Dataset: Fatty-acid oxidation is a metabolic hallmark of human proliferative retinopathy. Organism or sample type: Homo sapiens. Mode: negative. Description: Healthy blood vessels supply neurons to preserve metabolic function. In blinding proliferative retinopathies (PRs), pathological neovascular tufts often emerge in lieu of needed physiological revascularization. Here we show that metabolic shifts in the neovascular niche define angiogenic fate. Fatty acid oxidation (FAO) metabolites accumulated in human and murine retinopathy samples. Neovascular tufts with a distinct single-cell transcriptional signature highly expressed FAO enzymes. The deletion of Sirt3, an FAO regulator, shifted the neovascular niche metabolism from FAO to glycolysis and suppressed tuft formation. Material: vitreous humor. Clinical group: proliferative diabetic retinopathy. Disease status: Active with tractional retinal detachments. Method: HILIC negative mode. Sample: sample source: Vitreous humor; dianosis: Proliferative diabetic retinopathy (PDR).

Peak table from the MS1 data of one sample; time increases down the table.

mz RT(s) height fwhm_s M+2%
142.051 224 2.0e5 2 -
98.025 224 4.6e5 7 -
212.064 224 3.2e5 4 -
385.008 224 2.6e5 2 -
486.316 224 2.5e5 3 -
165.056 224 1.8e5 6 -
450.295 224 1.7e5 5 -
435.276 225 2.5e5 2 -
510.025 225 2.4e5 3 -
191.093 225 2.3e5 3 -
451.307 225 1.7e5 2 -
390.255 225 3.0e5 11 -
492.286 225 2.8e5 7 -
141.029 225 4.5e5 1 -
463.307 225 4.3e5 5 -
212.085 225 3.6e5 12 -
174.059 225 2.5e5 6 -
222.992 225 2.3e5 4 -
82.003 225 2.1e5 4 -
101.024 226 4.9e5 11 -
129.019 226 2.2e5 4 -
141.042 226 2.1e5 3 -
511.328 226 1.6e6 28 -
124.991 226 1.5e6 3 -
410.988 226 3.8e5 20 -
143.024 226 3.1e5 16 -
482.302 226 2.5e5 3 -
635.359 226 2.1e5 1 -
374.014 226 1.9e5 1 -
261.128 226 1.6e5 1 -
485.313 226 8.2e5 44 -
425.291 226 4.9e5 24 -
108.996 226 4.5e5 12 -
242.176 226 3.8e5 4 -
408.284 226 3.7e5 11 -
139.038 226 3.7e5 8 -
481.318 226 2.4e5 2 -
246.981 226 2.3e5 1 -
205.054 226 1.9e5 4 -
605.042 226 1.8e5 2 -
267.090 226 2.8e5 2 -
381.009 226 1.9e5 1 -
116.972 226 1.7e5 2 -
141.031 227 2.5e5 2 -
176.039 227 1.8e5 5 -
554.372 227 1.7e5 2 -
174.108 227 1.7e5 4 -
128.005 227 3.0e5 11 -
177.047 227 2.4e5 2 -
317.021 227 2.3e5 1 -
254.961 227 1.8e5 3 -
321.197 227 1.6e5 1 -
89.024 227 1.8e6 3 -
337.111 227 3.2e5 6 -
144.024 227 2.0e5 9 -
286.105 227 2.6e5 1 -
691.388 227 2.5e5 1 -
140.998 227 2.1e5 2 -
419.114 227 1.9e5 2 -
485.025 228 2.1e5 2 -
377.056 228 2.0e5 5 -
493.318 228 1.8e5 2 -
439.307 228 1.6e5 1 -
116.072 228 3.8e5 14 -
278.154 228 2.0e5 2 -
267.091 228 1.8e5 3 -
113.036 228 3.7e5 4 -
434.300 228 2.2e5 6 -
543.354 228 1.9e5 4 -
701.027 228 1.9e5 2 -
213.049 229 1.2e6 5 -
295.053 229 2.5e5 3 -
114.020 229 2.5e5 2 -
463.013 229 1.6e5 4 -
131.046 229 2.0e6 3 -
459.059 229 1.8e5 2 -
143.035 229 1.6e5 4 -
173.104 229 2.0e6 9 -
255.108 229 1.0e6 8 -
212.065 229 3.7e5 6 -
214.082 229 3.3e5 2 -
157.048 229 2.2e5 4 -
76.970 229 2.0e5 1 -
159.030 229 2.9e5 4 -
513.055 229 2.6e5 4 -
200.989 229 1.9e5 3 -
105.044 229 1.8e5 3 -
292.011 229 1.6e5 2 -
229.069 230 9.9e5 4 -
107.050 230 2.4e5 6 -
289.028 230 1.8e5 7 -
328.985 230 1.6e5 2 -
349.050 230 6.5e5 10 -
329.128 230 2.7e5 6 -
169.017 230 2.2e5 4 -
136.991 230 2.0e5 3 -
318.068 230 1.8e5 4 -
371.031 230 1.6e5 3 -
217.003 230 7.8e5 23 -
104.043 231 1.1e6 10 -
345.107 231 8.0e5 5 -
175.098 231 4.7e5 8 -
427.110 231 2.9e5 2 -
595.060 231 1.8e5 3 -
236.065 231 1.2e6 5 -
212.086 231 3.4e5 7 -
422.054 231 1.6e5 3 -
267.046 231 7.8e5 10 -
212.054 231 3.9e5 7 -
131.083 231 3.9e5 9 -
537.343 231 3.4e5 17 -
204.948 231 3.1e5 5 -
533.231 231 2.7e5 2 -
235.112 231 2.3e5 3 -
331.000 231 2.2e5 3 -
340.051 231 2.1e5 4 -
431.053 231 5.4e5 6 -
206.946 231 2.8e5 5 -
73.029 232 1.7e5 3 -
160.922 232 1.1e6 6 -
91.029 232 2.4e5 1 -
140.965 232 2.8e5 4 -
283.264 232 2.1e5 4 -
130.051 233 1.0e6 6 -
258.047 233 2.9e5 5 -
246.044 233 1.9e5 4 -
290.024 233 1.9e5 2 -
514.051 233 1.7e5 3 -
88.040 233 3.5e5 4 -
505.218 233 3.0e5 5 -
531.233 233 2.8e5 3 -
162.920 233 1.1e6 6 -
499.040 233 8.7e5 4 -
439.019 233 3.4e5 4 -
432.048 233 3.2e5 3 -
242.065 233 3.1e5 3 -
663.048 233 2.5e5 2 -
105.039 233 1.9e5 3 -
549.225 233 1.7e5 3 -
118.970 234 1.8e6 1 -
268.042 234 4.5e5 4 -
350.045 234 3.9e5 4 -
418.040 234 2.2e5 3 -
180.827 234 1.6e5 3 -
212.064 234 3.4e5 4 -
182.825 234 2.0e5 3 -
275.012 234 6.8e5 4 -
581.044 234 4.9e5 3 -
507.215 234 2.7e5 5 -
446.982 234 2.5e5 2 -
321.018 234 1.7e5 2 -
357.016 234 6.4e5 4 -
320.971 235 4.1e5 3 -
142.023 235 3.5e5 2 -
474.996 235 3.3e5 3 -
293.023 235 2.9e5 2 -
100.934 235 2.1e5 2 -
100.497 235 1.6e5 4 -
365.045 235 6.6e5 4 -
444.985 235 6.5e5 3 -
193.009 235 6.0e5 3 -
447.048 235 5.1e5 3 -
250.081 235 4.8e5 4 -
364.979 235 4.4e5 3 -
526.988 235 3.3e5 3 -
402.975 235 2.7e5 2 -
394.990 235 2.4e5 1 -
529.050 235 2.4e5 3 -
423.003 235 2.1e5 3 -
152.033 235 2.1e5 2 -
503.279 235 2.0e5 2 -
608.992 235 1.7e5 2 -
249.976 235 1.7e5 7 -
214.078 235 1.6e5 3 -
164.464 235 1.6e5 1 -
280.979 235 1.6e6 4 31
216.049 235 1.4e6 4 -
143.032 235 1.3e6 3 -
157.012 235 1.1e6 4 -
283.041 235 8.8e5 5 -
161.994 235 5.8e5 4 -
211.020 235 4.4e5 4 -
256.532 235 3.6e5 2 -
169.990 235 3.6e5 3 -
341.000 235 3.0e5 4 -
160.911 235 2.6e5 9 -
581.371 235 2.3e5 4 -
214.082 235 2.3e5 2 -
163.991 235 2.1e5 3 -
489.282 235 1.6e5 2 -
104.352 235 1.6e5 2 -
362.982 235 1.5e6 3 -
129.017 235 8.0e5 3 -
310.989 235 7.5e5 4 -
392.993 235 7.4e5 3 -
529.339 235 6.8e5 2 -
261.057 235 5.9e5 2 -
395.055 235 4.7e5 1 -
228.986 235 4.4e5 5 -
174.002 235 3.8e5 3 -
